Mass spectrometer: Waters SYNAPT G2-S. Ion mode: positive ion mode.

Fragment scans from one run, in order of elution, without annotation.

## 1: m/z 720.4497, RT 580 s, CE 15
[563.3440, 0.09]
[610.3787, 0.10]
[651.3997, 0.10]
[678.2781, 0.10]
[692.7648, 0.10]
[695.4302, 0.13]
[699.1569, 0.12]
[709.6410, 0.10]
[709.9385, 0.11]
[720.4471, 1.00]

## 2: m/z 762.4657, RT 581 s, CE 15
[89.0601, 0.11]
[184.0750, 0.13]
[721.5312, 0.08]
[722.2968, 0.09]
[730.2534, 0.06]
[736.9413, 0.07]
[750.4531, 0.07]
[750.4779, 0.11]
[751.0623, 0.07]
[762.4716, 1.00]

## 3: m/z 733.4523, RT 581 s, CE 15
[89.0604, 0.13]
[570.8419, 0.14]
[681.2214, 0.13]
[718.1022, 0.14]
[721.6464, 0.16]
[724.6125, 0.13]
[724.7897, 0.15]
[728.4470, 0.33]
[733.4446, 0.80]
[733.4624, 1.00]

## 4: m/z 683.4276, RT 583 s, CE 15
[89.0611, 0.10]
[495.9030, 0.10]
[657.3897, 0.09]
[659.9688, 0.09]
[662.6569, 0.10]
[665.6970, 0.10]
[671.5137, 0.10]
[674.3138, 0.09]
[675.7535, 0.10]
[683.4300, 1.00]

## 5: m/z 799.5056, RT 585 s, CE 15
[752.0325, 0.33]
[768.6669, 0.44]
[776.6359, 0.36]
[786.4791, 0.28]
[788.7071, 0.31]
[788.8881, 0.32]
[790.5081, 0.39]
[797.8782, 0.28]
[797.9963, 0.33]
[799.5055, 1.00]

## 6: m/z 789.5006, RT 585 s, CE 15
[89.0605, 0.21]
[593.3666, 0.15]
[595.9244, 0.15]
[748.7416, 0.18]
[748.7933, 0.20]
[765.0657, 0.18]
[766.1334, 0.21]
[778.2497, 0.16]
[780.4822, 0.16]
[789.5040, 1.00]

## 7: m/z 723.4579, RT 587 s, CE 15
[89.0615, 0.12]
[639.1993, 0.07]
[684.7660, 0.05]
[695.1014, 0.05]
[701.2980, 0.06]
[709.1805, 0.10]
[709.2502, 0.06]
[718.4315, 0.08]
[723.4480, 0.51]
[723.4633, 1.00]

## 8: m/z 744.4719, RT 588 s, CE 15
[184.0756, 0.07]
[678.0931, 0.06]
[712.4397, 0.06]
[720.2654, 0.07]
[727.2420, 0.05]
[730.2612, 0.05]
[733.9534, 0.09]
[734.1317, 0.06]
[744.4639, 1.00]
[744.4792, 0.31]

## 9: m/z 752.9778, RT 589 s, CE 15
[470.7374, 0.42]
[669.6530, 0.37]
[718.2415, 0.33]
[727.2675, 0.42]
[731.2070, 0.34]
[732.0999, 0.35]
[736.7861, 0.37]
[738.8638, 0.56]
[741.8633, 0.34]
[752.9678, 1.00]

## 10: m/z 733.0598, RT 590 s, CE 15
[89.0596, 0.19]
[533.6674, 0.14]
[601.3729, 0.15]
[674.7114, 0.15]
[689.4106, 0.15]
[708.9398, 0.17]
[722.7677, 0.16]
[724.6050, 0.17]
[731.4609, 0.18]
[733.0612, 1.00]

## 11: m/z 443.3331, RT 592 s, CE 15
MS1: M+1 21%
[75.1038, 0.01]
[93.0626, 0.01]
[189.8554, 0.01]
[285.2701, 0.01]
[342.6784, 0.01]
[374.6903, 0.01]
[379.0847, 0.01]
[394.7096, 0.01]
[423.4277, 0.01]
[443.3327, 1.00]

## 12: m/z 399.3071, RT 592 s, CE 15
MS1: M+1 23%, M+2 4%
[160.0402, 0.06]
[161.1346, 0.04]
[215.1012, 0.04]
[222.0620, 0.06]
[294.8032, 0.04]
[303.9886, 0.04]
[314.9494, 0.04]
[384.2913, 0.04]
[390.0390, 0.04]
[399.3051, 1.00]

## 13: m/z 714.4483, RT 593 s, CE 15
[89.0597, 0.16]
[191.1256, 0.16]
[461.2751, 0.17]
[606.8810, 0.18]
[665.4094, 0.18]
[695.4211, 0.20]
[703.4390, 0.17]
[705.0955, 0.28]
[708.9968, 0.25]
[714.4460, 1.00]

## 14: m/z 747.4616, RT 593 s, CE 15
[89.0590, 0.15]
[609.2532, 0.16]
[683.9051, 0.14]
[719.9588, 0.14]
[729.6456, 0.13]
[735.6530, 0.22]
[735.8573, 0.22]
[737.4359, 0.19]
[738.7771, 0.16]
[747.4559, 1.00]

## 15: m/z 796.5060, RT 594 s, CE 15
[89.0597, 0.09]
[762.2751, 0.13]
[768.2924, 0.10]
[768.4774, 0.08]
[776.4910, 0.07]
[778.9414, 0.09]
[782.4854, 0.08]
[785.1436, 0.10]
[794.4805, 0.08]
[796.5012, 1.00]

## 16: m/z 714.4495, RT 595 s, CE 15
[213.1103, 0.20]
[606.6281, 0.18]
[687.5880, 0.26]
[690.0879, 0.19]
[690.2501, 0.21]
[701.0284, 0.19]
[702.4390, 0.26]
[705.1118, 0.21]
[714.4438, 1.00]
[714.4564, 0.33]

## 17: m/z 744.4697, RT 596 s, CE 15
[559.3319, 0.06]
[644.3997, 0.07]
[665.5208, 0.06]
[695.5862, 0.08]
[698.6501, 0.08]
[709.4460, 0.07]
[712.4538, 0.09]
[719.2830, 0.17]
[726.5858, 0.07]
[744.4633, 1.00]

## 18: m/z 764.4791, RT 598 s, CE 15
[89.0599, 0.17]
[640.6257, 0.13]
[730.0388, 0.18]
[743.0240, 0.13]
[750.6458, 0.19]
[753.2747, 0.15]
[753.4604, 0.15]
[762.9642, 0.13]
[764.4678, 1.00]
[764.4872, 0.40]

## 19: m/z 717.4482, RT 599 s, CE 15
[89.0598, 0.36]
[133.0844, 0.27]
[410.2463, 0.35]
[675.0855, 0.23]
[701.4287, 0.37]
[704.7797, 0.36]
[707.2773, 0.33]
[711.4449, 0.23]
[717.4392, 1.00]
[717.4578, 0.39]

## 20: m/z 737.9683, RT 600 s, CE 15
[633.6456, 0.69]
[707.0985, 0.69]
[710.4434, 0.69]
[718.4621, 1.00]
[720.6572, 0.70]
[723.0602, 0.87]
[723.9547, 0.68]
[724.2448, 0.67]
[728.9584, 0.56]
[729.1151, 0.56]

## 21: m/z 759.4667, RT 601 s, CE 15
[89.0593, 0.17]
[184.0739, 0.82]
[415.9297, 0.17]
[569.7487, 0.19]
[706.8655, 0.30]
[731.6022, 0.23]
[731.6177, 0.18]
[744.8561, 0.17]
[759.4620, 0.94]
[759.4733, 1.00]

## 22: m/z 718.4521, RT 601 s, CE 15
[678.6832, 0.09]
[689.7465, 0.07]
[690.0931, 0.10]
[691.2805, 0.09]
[691.3657, 0.09]
[702.1937, 0.08]
[706.4344, 0.08]
[707.2640, 0.08]
[707.4407, 0.09]
[718.4493, 1.00]

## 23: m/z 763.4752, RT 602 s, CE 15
[89.0595, 0.17]
[707.2329, 0.14]
[734.4421, 0.14]
[736.7097, 0.17]
[739.4442, 0.20]
[740.7863, 0.13]
[747.6464, 0.13]
[750.6633, 0.22]
[753.7913, 0.17]
[763.4761, 1.00]

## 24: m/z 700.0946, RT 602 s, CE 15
[89.0605, 0.72]
[439.7726, 0.31]
[515.7251, 0.38]
[658.4069, 0.33]
[671.2197, 0.38]
[687.4204, 0.34]
[688.8243, 0.49]
[692.6324, 0.38]
[692.7444, 0.34]
[700.1016, 1.00]

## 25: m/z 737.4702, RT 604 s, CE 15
[562.2114, 0.18]
[701.5761, 0.20]
[714.1531, 0.18]
[714.4449, 0.27]
[724.0551, 0.18]
[724.2500, 0.21]
[724.4520, 0.26]
[727.6143, 0.16]
[737.4599, 0.32]
[737.4787, 1.00]

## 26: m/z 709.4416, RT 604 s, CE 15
[567.3489, 0.09]
[657.4019, 0.10]
[661.7102, 0.09]
[682.5854, 0.09]
[683.2594, 0.08]
[697.5961, 0.08]
[699.7806, 0.09]
[700.2626, 0.07]
[709.4354, 1.00]
[709.4503, 0.59]

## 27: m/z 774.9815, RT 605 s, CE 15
[690.4432, 0.27]
[721.3780, 0.36]
[729.4642, 0.45]
[735.7312, 0.35]
[742.4645, 0.31]
[744.6638, 0.35]
[753.4719, 0.33]
[760.7358, 0.28]
[762.1180, 0.31]
[774.9786, 1.00]

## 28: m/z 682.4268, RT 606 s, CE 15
[507.1500, 0.23]
[519.3130, 0.23]
[533.7173, 0.24]
[559.1486, 0.20]
[643.3991, 0.38]
[671.0107, 0.31]
[671.6216, 0.38]
[673.3860, 0.23]
[680.4291, 0.20]
[682.4299, 1.00]

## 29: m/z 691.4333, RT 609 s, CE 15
[476.3025, 0.31]
[641.7433, 0.29]
[646.0673, 0.34]
[665.5627, 0.34]
[670.4115, 0.26]
[671.7616, 0.30]
[680.4234, 0.26]
[680.9019, 0.32]
[682.4337, 0.38]
[691.4263, 1.00]

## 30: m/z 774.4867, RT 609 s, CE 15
[685.0998, 0.16]
[720.8574, 0.15]
[735.8640, 0.12]
[747.4685, 0.12]
[752.9690, 0.21]
[754.1329, 0.14]
[764.1260, 0.18]
[765.6324, 0.17]
[772.9796, 0.13]
[774.4765, 1.00]

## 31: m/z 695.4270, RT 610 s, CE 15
[493.5886, 0.25]
[646.0693, 0.27]
[662.8153, 0.26]
[665.5805, 0.25]
[673.4161, 0.26]
[682.9233, 0.32]
[683.2311, 0.62]
[686.2389, 0.27]
[686.7220, 0.27]
[695.4188, 1.00]

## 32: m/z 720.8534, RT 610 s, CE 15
[675.5893, 0.09]
[679.4314, 0.09]
[699.7712, 0.10]
[702.6712, 0.10]
[706.9488, 0.08]
[707.8337, 0.08]
[709.6010, 0.10]
[712.1135, 0.09]
[719.2933, 0.09]
[720.8511, 1.00]

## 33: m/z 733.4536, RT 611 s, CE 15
[662.4091, 0.16]
[685.0945, 0.23]
[712.1098, 0.13]
[715.9604, 0.15]
[718.6338, 0.13]
[721.0489, 0.16]
[721.2505, 0.17]
[722.0984, 0.19]
[722.2722, 0.15]
[733.4599, 1.00]

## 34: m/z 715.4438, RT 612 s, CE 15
[377.0154, 0.18]
[596.1071, 0.16]
[610.6326, 0.22]
[615.5785, 0.15]
[676.8872, 0.16]
[679.6649, 0.15]
[700.6329, 0.17]
[710.2852, 0.17]
[710.4456, 0.17]
[715.4382, 1.00]

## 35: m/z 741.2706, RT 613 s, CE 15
[89.0603, 0.11]
[133.0857, 0.11]
[419.7651, 0.11]
[648.3181, 0.14]
[702.4437, 0.14]
[709.2701, 0.18]
[739.4478, 0.15]
[739.6340, 0.13]
[741.2615, 1.00]
[741.2742, 0.33]

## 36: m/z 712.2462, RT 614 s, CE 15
[89.0603, 0.26]
[268.1744, 0.27]
[461.1174, 0.26]
[491.5251, 0.26]
[620.5893, 0.36]
[642.3027, 0.28]
[648.5825, 0.29]
[661.9319, 0.38]
[686.4475, 0.35]
[712.2435, 1.00]

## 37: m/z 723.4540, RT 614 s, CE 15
[89.0601, 0.83]
[350.2162, 0.70]
[469.8748, 0.78]
[473.3137, 0.59]
[532.8470, 0.62]
[627.7872, 0.66]
[669.2078, 1.00]
[709.1226, 0.63]
[712.4356, 0.91]
[718.5519, 0.76]

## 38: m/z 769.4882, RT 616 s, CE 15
[431.2609, 0.38]
[546.1388, 0.42]
[587.3568, 0.37]
[746.4404, 0.45]
[753.4790, 0.52]
[758.4548, 0.38]
[758.8819, 0.46]
[759.3207, 0.44]
[761.4695, 0.45]
[769.4899, 1.00]

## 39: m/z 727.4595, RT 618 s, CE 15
[606.9314, 0.27]
[665.6075, 0.32]
[699.7693, 0.33]
[702.2742, 0.30]
[712.0457, 0.35]
[712.2656, 0.29]
[715.6365, 0.43]
[718.7899, 0.29]
[719.2726, 0.34]
[727.4581, 1.00]

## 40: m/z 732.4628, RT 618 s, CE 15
[461.2911, 0.18]
[707.5712, 0.12]
[713.5764, 0.13]
[716.4446, 0.15]
[721.7786, 0.13]
[722.1290, 0.13]
[724.2874, 0.23]
[724.4346, 0.13]
[732.4547, 1.00]
[732.4722, 0.45]

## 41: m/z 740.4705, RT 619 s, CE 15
[89.0606, 0.63]
[409.2453, 0.53]
[695.2652, 0.48]
[706.6941, 0.68]
[712.4302, 0.48]
[714.1005, 0.61]
[720.1389, 0.63]
[723.5976, 0.48]
[726.9719, 1.00]
[729.4486, 0.51]

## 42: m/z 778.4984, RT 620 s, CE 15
[593.0732, 0.11]
[683.1108, 0.11]
[685.2644, 0.10]
[687.9400, 0.10]
[732.8703, 0.10]
[743.7857, 0.10]
[744.0739, 0.20]
[745.4792, 0.12]
[764.8689, 0.10]
[778.4940, 1.00]

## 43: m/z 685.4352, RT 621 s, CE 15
[563.5903, 0.19]
[620.8884, 0.18]
[648.5659, 0.22]
[650.5781, 0.23]
[663.5115, 0.21]
[665.7020, 0.20]
[671.3431, 0.21]
[671.7319, 0.18]
[677.5850, 0.31]
[685.4335, 1.00]

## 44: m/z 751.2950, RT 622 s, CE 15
[366.0438, 0.47]
[687.4296, 0.47]
[726.6281, 0.50]
[727.0325, 0.57]
[732.8949, 0.48]
[740.8152, 0.51]
[746.1835, 0.61]
[749.7092, 0.50]
[749.7305, 0.45]
[751.2942, 1.00]

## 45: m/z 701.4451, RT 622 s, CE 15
[89.0594, 0.66]
[548.3279, 0.64]
[556.5870, 0.42]
[562.9485, 0.44]
[677.0326, 0.49]
[677.4105, 0.48]
[683.1860, 0.46]
[688.4197, 0.48]
[692.5886, 0.43]
[701.4380, 1.00]

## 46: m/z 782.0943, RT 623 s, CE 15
[184.0721, 0.53]
[594.5726, 0.19]
[661.6609, 0.21]
[745.7742, 0.20]
[767.9763, 0.19]
[770.3228, 0.27]
[770.4828, 0.24]
[770.6944, 0.21]
[771.4777, 0.23]
[782.0954, 1.00]

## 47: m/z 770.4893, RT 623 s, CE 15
[479.9627, 0.11]
[566.6812, 0.14]
[742.6432, 0.12]
[748.4542, 0.12]
[759.6478, 0.15]
[762.1735, 0.12]
[768.6332, 0.11]
[768.9064, 0.11]
[770.4824, 1.00]
[770.4977, 0.35]

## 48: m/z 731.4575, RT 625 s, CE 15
[133.0889, 0.29]
[184.0759, 0.25]
[618.9668, 0.27]
[693.4466, 0.25]
[694.4272, 0.27]
[718.0365, 0.25]
[720.1929, 0.25]
[721.5376, 0.23]
[722.1592, 0.27]
[731.4492, 1.00]

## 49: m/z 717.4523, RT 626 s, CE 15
[429.0070, 0.25]
[607.0255, 0.29]
[672.4308, 0.31]
[678.4155, 0.28]
[693.9505, 0.26]
[697.1007, 0.33]
[703.2032, 0.30]
[704.0690, 0.29]
[706.4342, 0.46]
[717.4460, 1.00]

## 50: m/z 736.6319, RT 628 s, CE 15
[663.8550, 0.26]
[664.1902, 0.26]
[698.2390, 0.26]
[703.4476, 0.44]
[708.5146, 0.25]
[721.1199, 0.26]
[724.4531, 0.35]
[726.4647, 0.29]
[735.0610, 0.53]
[736.6257, 1.00]

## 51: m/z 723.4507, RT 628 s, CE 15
[633.6522, 0.14]
[682.5819, 0.23]
[694.7542, 0.21]
[709.2430, 0.14]
[710.2225, 0.18]
[711.7795, 0.35]
[712.0829, 0.13]
[713.5109, 0.18]
[714.0992, 0.21]
[723.4589, 1.00]

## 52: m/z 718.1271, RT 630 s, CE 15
[602.0391, 0.71]
[603.5798, 0.46]
[626.3740, 0.61]
[661.4105, 0.65]
[675.4197, 0.46]
[680.4235, 0.67]
[690.0909, 1.00]
[693.2751, 0.44]
[700.5860, 0.47]
[706.4699, 0.64]

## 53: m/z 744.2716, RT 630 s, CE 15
[662.9147, 0.15]
[665.4009, 0.14]
[676.6260, 0.14]
[711.8285, 0.16]
[712.6089, 0.16]
[714.5911, 0.14]
[732.2566, 0.15]
[736.2850, 0.16]
[737.4500, 0.18]
[744.2642, 1.00]

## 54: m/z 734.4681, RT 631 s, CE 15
[133.0878, 0.34]
[665.4067, 0.45]
[697.2350, 0.31]
[698.1031, 0.31]
[704.2653, 0.34]
[709.4431, 0.35]
[725.6763, 0.29]
[726.4587, 0.33]
[726.4760, 0.28]
[734.4711, 1.00]

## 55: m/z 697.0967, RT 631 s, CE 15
[647.1433, 0.52]
[658.0623, 0.49]
[660.0878, 0.55]
[677.4218, 0.39]
[680.0982, 0.58]
[680.5592, 0.41]
[689.3224, 0.36]
[689.9272, 0.36]
[691.1251, 0.52]
[697.0961, 1.00]

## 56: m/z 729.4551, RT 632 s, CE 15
[329.1977, 0.51]
[695.1415, 0.42]
[697.4503, 0.46]
[717.6310, 0.57]
[718.7719, 0.42]
[718.9605, 0.44]
[719.7706, 0.43]
[721.4423, 0.57]
[729.4461, 1.00]
[729.4622, 0.76]

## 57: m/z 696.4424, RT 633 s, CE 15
[89.0596, 0.52]
[632.5525, 0.57]
[634.3896, 0.56]
[672.9035, 0.70]
[675.5968, 0.99]
[678.2059, 0.54]
[682.5922, 1.00]
[685.0853, 0.51]
[686.2731, 0.56]
[689.3925, 0.52]

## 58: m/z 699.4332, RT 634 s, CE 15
[563.0923, 0.23]
[674.2736, 0.27]
[688.0802, 0.25]
[688.8289, 0.27]
[690.2774, 0.37]
[695.4312, 0.22]
[695.5307, 0.26]
[697.6908, 0.28]
[699.4321, 1.00]
[699.4417, 0.53]

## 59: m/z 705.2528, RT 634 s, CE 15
[659.4138, 0.64]
[665.4161, 0.51]
[670.7516, 0.55]
[679.2297, 0.60]
[683.9787, 1.00]
[691.6250, 0.87]
[691.6827, 0.56]
[695.0219, 0.51]
[696.9338, 0.54]
[697.1176, 0.66]

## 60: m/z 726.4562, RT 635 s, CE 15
[625.9918, 0.11]
[653.8187, 0.10]
[682.5941, 0.09]
[696.9326, 0.09]
[697.0950, 0.11]
[709.4413, 0.11]
[711.9491, 0.13]
[721.6768, 0.13]
[726.4506, 1.00]
[726.4620, 0.49]
